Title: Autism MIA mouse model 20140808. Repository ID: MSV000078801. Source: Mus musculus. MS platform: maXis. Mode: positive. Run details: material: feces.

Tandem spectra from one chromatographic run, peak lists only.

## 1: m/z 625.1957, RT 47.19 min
vs, > 50 %: 353.247 489.225 583.404
s, 20–50 %: 195.007 226.943 251.119 291.338 331.737 402.787 405.365 560.495 583.290 622.391 623.465

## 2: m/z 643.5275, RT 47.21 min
vs, > 50 %: 578.517 606.394 606.897 641.473
s, 20–50 %: 162.944 209.117 362.931 363.246 371.164 461.206 541.608 577.282 579.513 640.477

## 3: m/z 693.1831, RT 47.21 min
vs, > 50 %: 353.240 489.224
s, 20–50 %: 198.981 226.947 283.249 422.246 430.914 483.339 495.268 560.496 689.487 690.487 691.511 691.611

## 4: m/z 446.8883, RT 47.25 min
vs, > 50 %: 242.924 379.251 381.301
s, 20–50 %: 55.009 106.948 142.935 198.143 226.946 243.949 305.195 380.307 401.107 403.281 445.329

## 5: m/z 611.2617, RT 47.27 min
vs, > 50 %: 611.264
s, 20–50 %: 136.104 341.268 471.299 474.953 477.883 540.323 545.233 581.347 596.387 603.713 607.477 609.465 609.761

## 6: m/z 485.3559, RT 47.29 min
vs, > 50 %: 353.248 421.232 465.245 483.298 485.353
s, 20–50 %: 142.935 341.242 343.254 401.307 417.220 425.336 443.158 482.291 483.349

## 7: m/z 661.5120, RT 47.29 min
vs, > 50 %: 353.246
s, 20–50 %: 337.257 354.247 437.212 524.475 529.252 591.510 592.530 593.527 658.453 658.515 659.509 661.508
m, 5–20 %: 628.446

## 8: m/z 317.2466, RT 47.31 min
vs, > 50 %: 317.245
s, 20–50 %: 166.971 315.210
m, 5–20 %: 254.237 257.147 279.871 315.169

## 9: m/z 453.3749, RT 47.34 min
vs, > 50 %: 174.121 187.035 286.160 315.214 317.226 337.150 385.184 387.238 414.024 437.199 451.301 451.334 451.363 453.371

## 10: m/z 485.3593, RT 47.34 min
vs, > 50 %: 353.242 482.318 483.372 485.354
s, 20–50 %: 124.934 158.931 160.083 198.198 229.087 294.262 407.150 482.367 483.247 483.355

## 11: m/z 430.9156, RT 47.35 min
vs, > 50 %: 165.090 226.950
s, 20–50 %: 95.078 109.103 133.098 158.962 159.115 173.079 175.112 226.994 352.046 395.309 428.309 429.368

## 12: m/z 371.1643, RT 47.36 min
vs, > 50 %: 102.059 142.942 189.164 202.909 214.149 235.262 283.294 314.297 324.348 369.224 369.238 369.367
s, 20–50 %: 317.307 324.324
